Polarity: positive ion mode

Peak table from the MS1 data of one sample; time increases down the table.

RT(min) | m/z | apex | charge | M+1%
16.71 | 424.353 | 1.2e2 | - | -
16.71 | 640.541 | 1.0e2 | - | -
16.71 | 698.581 | 9.7e1 | - | -
16.71 | 726.604 | 7.3e1 | - | -
16.71 | 448.372 | 7.1e1 | - | -
16.71 | 453.391 | 7.1e1 | - | -
16.71 | 217.105 | 5.6e1 | - | -
16.71 | 497.376 | 5.1e1 | - | -
16.71 | 754.654 | 3.7e1 | - | -
16.71 | 389.277 | 3.5e1 | - | -
16.71 | 102.073 | 3.3e1 | - | -
16.72 | 644.582 | 1.2e2 | - | -
16.72 | 511.478 | 1.0e2 | - | -
16.72 | 712.614 | 8.0e1 | - | -
16.72 | 515.407 | 7.4e1 | - | -
16.72 | 644.453 | 6.5e1 | - | -
16.72 | 663.618 | 6.4e1 | - | -
16.72 | 688.647 | 6.4e1 | - | -
16.72 | 674.483 | 3.9e1 | - | -
16.73 | 557.446 | 1.1e2 | - | -
16.73 | 597.486 | 8.8e1 | - | -
16.73 | 625.506 | 8.2e1 | - | -
16.73 | 399.297 | 6.9e1 | - | -
16.73 | 389.272 | 5.7e1 | - | -
16.73 | 727.587 | 5.5e1 | - | -
16.73 | 421.338 | 5.4e1 | - | -
16.73 | 426.391 | 4.8e1 | - | -
16.73 | 802.597 | 4.2e1 | - | -
16.73 | 730.691 | 4.1e1 | - | -
16.73 | 406.329 | 3.9e1 | - | -
16.74 | 519.445 | 9.8e1 | - | -
16.74 | 464.407 | 8.9e1 | - | -
16.74 | 616.446 | 8.6e1 | - | -
16.74 | 654.568 | 8.5e1 | - | -
16.74 | 649.606 | 7.9e1 | - | -
16.74 | 488.393 | 7.4e1 | - | -
16.74 | 716.538 | 5.6e1 | - | -
16.74 | 724.636 | 4.6e1 | - | -
16.74 | 368.293 | 4.3e1 | - | -
16.74 | 366.308 | 8.5e1 | - | -
16.74 | 704.663 | 6.6e1 | - | -
16.74 | 706.689 | 5.5e1 | - | -
16.74 | 368.304 | 5.3e1 | - | -
16.74 | 709.583 | 5.1e1 | - | -
16.74 | 402.285 | 5.0e1 | - | -
16.74 | 382.323 | 3.8e1 | - | -
16.75 | 658.597 | 9.6e1 | - | -
16.75 | 459.339 | 9.5e1 | - | -
16.75 | 525.496 | 8.7e1 | - | -
16.75 | 498.480 | 8.7e1 | - | -
16.75 | 436.374 | 8.2e1 | - | -
16.75 | 217.102 | 6.5e1 | - | -
16.75 | 661.481 | 6.0e1 | - | -
16.75 | 533.338 | 5.9e1 | - | -
16.75 | 542.548 | 5.3e1 | - | -
16.75 | 570.576 | 5.2e1 | - | -
16.75 | 556.555 | 5.0e1 | - | -
16.75 | 637.517 | 4.6e1 | - | -
16.75 | 472.371 | 4.0e1 | - | -
16.76 | 657.531 | 1.2e2 | - | -
16.76 | 601.490 | 1.2e2 | - | -
16.76 | 465.395 | 9.8e1 | - | -
16.76 | 585.478 | 9.5e1 | - | -
16.76 | 273.164 | 9.2e1 | - | -
16.76 | 475.378 | 8.8e1 | - | -
16.76 | 617.556 | 8.6e1 | - | -
16.76 | 417.306 | 5.2e1 | - | -
16.77 | 660.610 | 1.1e2 | - | -
16.77 | 503.403 | 1.0e2 | - | -
16.77 | 703.524 | 8.9e1 | - | -
16.77 | 686.628 | 6.6e1 | - | -
16.77 | 637.626 | 5.2e1 | - | -
16.78 | 561.485 | 1.3e2 | - | -
16.78 | 531.414 | 1.2e2 | - | -
16.78 | 626.530 | 1.1e2 | - | -
16.78 | 545.452 | 1.1e2 | - | -
16.78 | 674.624 | 1.0e2 | - | -
16.78 | 473.355 | 1.0e2 | - | -
16.78 | 477.398 | 9.2e1 | - | -
16.78 | 600.439 | 8.8e1 | - | -
16.78 | 582.473 | 7.0e1 | - | -
16.78 | 313.226 | 6.3e1 | - | -
16.78 | 448.362 | 6.2e1 | - | -
16.78 | 279.157 | 6.2e1 | - | -
16.78 | 754.640 | 5.7e1 | - | -
16.78 | 695.563 | 5.5e1 | - | -
16.78 | 514.508 | 5.0e1 | - | -
16.78 | 567.430 | 5.0e1 | - | -
16.79 | 102.088 | 7.8e1 | - | -
16.79 | 596.478 | 6.4e1 | - | -
16.79 | 394.334 | 6.1e1 | - | -
16.79 | 470.452 | 5.9e1 | - | -
16.79 | 663.630 | 5.7e1 | - | -
16.79 | 481.424 | 1.1e2 | - | -
16.79 | 451.377 | 1.1e2 | - | -
16.79 | 505.428 | 9.9e1 | - | -
16.79 | 461.367 | 9.2e1 | - | -
16.79 | 488.388 | 7.8e1 | - | -
16.79 | 462.388 | 7.2e1 | - | -
16.79 | 484.470 | 6.5e1 | - | -
16.79 | 527.511 | 6.0e1 | - | -
16.79 | 718.541 | 3.9e1 | - | -
16.80 | 403.291 | 5.6e1 | - | -
16.80 | 195.120 | 3.6e1 | - | -
16.80 | 499.494 | 3.3e1 | - | -
16.81 | 571.449 | 1.2e2 | - | -
16.81 | 565.526 | 1.2e2 | - | -
16.81 | 567.542 | 1.2e2 | - | -
16.81 | 659.500 | 1.1e2 | - | -
16.81 | 425.361 | 1.1e2 | - | -
16.81 | 598.505 | 1.0e2 | - | -
16.81 | 850.216 | 1.0e2 | - | -
16.81 | 569.453 | 9.4e1 | - | -
16.81 | 443.320 | 7.2e1 | - | -
16.81 | 706.666 | 7.0e1 | - | -
16.81 | 217.100 | 6.6e1 | - | -
16.81 | 433.340 | 5.7e1 | - | -
16.81 | 291.242 | 4.4e1 | - | -
16.81 | 322.289 | 4.1e1 | - | -
16.82 | 492.431 | 1.3e2 | - | -
16.82 | 642.547 | 1.3e2 | - | -
16.82 | 553.523 | 1.1e2 | - | -
16.82 | 699.571 | 9.2e1 | - | -
16.82 | 851.213 | 8.8e1 | 1 | 77
16.82 | 726.616 | 7.9e1 | - | -
16.82 | 434.357 | 5.3e1 | - | -
16.82 | 769.613 | 4.4e1 | - | -
16.82 | 363.289 | 3.9e1 | - | -
16.83 | 512.395 | 1.3e2 | - | -
16.83 | 690.648 | 9.7e1 | - | -
16.83 | 652.643 | 9.1e1 | - | -
16.83 | 672.614 | 8.0e1 | - | -
16.83 | 381.309 | 6.7e1 | - | -
16.84 | 537.485 | 1.3e2 | - | -
16.84 | 547.471 | 1.3e2 | - | -
16.84 | 530.431 | 1.1e2 | - | -
16.84 | 455.378 | 1.1e2 | - | -
16.84 | 619.569 | 1.1e2 | - | -
16.84 | 527.417 | 1.0e2 | - | -
16.84 | 525.489 | 9.9e1 | - | -
16.84 | 447.346 | 9.4e1 | - | -
16.84 | 515.401 | 8.5e1 | - | -
16.84 | 744.549 | 8.2e1 | - | -
16.84 | 569.564 | 8.0e1 | - | -
16.84 | 419.317 | 6.8e1 | - | -
16.84 | 495.340 | 5.4e1 | - | -
16.84 | 708.602 | 5.3e1 | - | -
16.84 | 458.345 | 4.1e1 | - | -
16.84 | 385.281 | 4.0e1 | - | -
16.84 | 182.188 | 3.8e1 | - | -
16.85 | 551.509 | 1.3e2 | - | -
16.85 | 535.473 | 1.3e2 | - | -
16.85 | 702.515 | 1.2e2 | - | -
16.85 | 643.542 | 1.1e2 | - | -
16.85 | 468.368 | 1.1e2 | - | -
16.85 | 513.399 | 9.7e1 | - | -
16.85 | 512.387 | 9.4e1 | - | -
16.85 | 423.346 | 9.3e1 | - | -
16.85 | 436.366 | 8.9e1 | - | -
16.85 | 415.292 | 8.5e1 | - | -
16.85 | 746.542 | 8.3e1 | - | -
16.85 | 692.669 | 7.9e1 | - | -
16.85 | 669.566 | 7.6e1 | - | -
16.85 | 497.371 | 7.3e1 | - | -
16.85 | 354.281 | 6.3e1 | - | -
16.85 | 663.435 | 6.2e1 | - | -
16.85 | 666.671 | 6.2e1 | - | -
16.85 | 704.670 | 6.2e1 | - | -
16.85 | 660.476 | 5.6e1 | - | -
16.85 | 402.276 | 5.2e1 | - | -
16.85 | 705.481 | 5.0e1 | - | -
16.85 | 521.454 | 1.2e2 | - | -
16.85 | 441.350 | 1.1e2 | - | -
16.85 | 610.595 | 1.1e2 | - | -
16.85 | 467.402 | 1.1e2 | - | -
16.85 | 498.485 | 1.0e2 | - | -
16.85 | 465.401 | 1.0e2 | - | -
16.85 | 477.392 | 9.5e1 | - | -
16.85 | 405.308 | 6.2e1 | - | -
16.85 | 412.372 | 4.5e1 | - | -
16.86 | 478.417 | 1.1e2 | - | -
16.86 | 654.554 | 1.1e2 | - | -
16.86 | 516.419 | 9.2e1 | - | -
16.86 | 540.145 | 6.5e1 | - | -
16.86 | 444.337 | 4.4e1 | - | -
16.87 | 519.445 | 1.0e2 | - | -
16.87 | 581.562 | 9.4e1 | - | -
16.87 | 399.288 | 5.5e1 | - | -
16.88 | 587.482 | 1.3e2 | - | -
16.88 | 600.523 | 1.2e2 | - | -
16.88 | 685.564 | 9.3e1 | - | -
16.88 | 461.362 | 9.1e1 | - | -
16.88 | 511.478 | 9.1e1 | - | -
16.88 | 435.353 | 8.2e1 | - | -
16.88 | 625.508 | 7.9e1 | - | -
16.88 | 704.654 | 7.1e1 | - | -
16.88 | 550.167 | 7.0e1 | - | -
16.88 | 680.686 | 4.1e1 | - | -
16.88 | 708.697 | 3.9e1 | - | -
16.88 | 420.346 | 3.8e1 | - | -
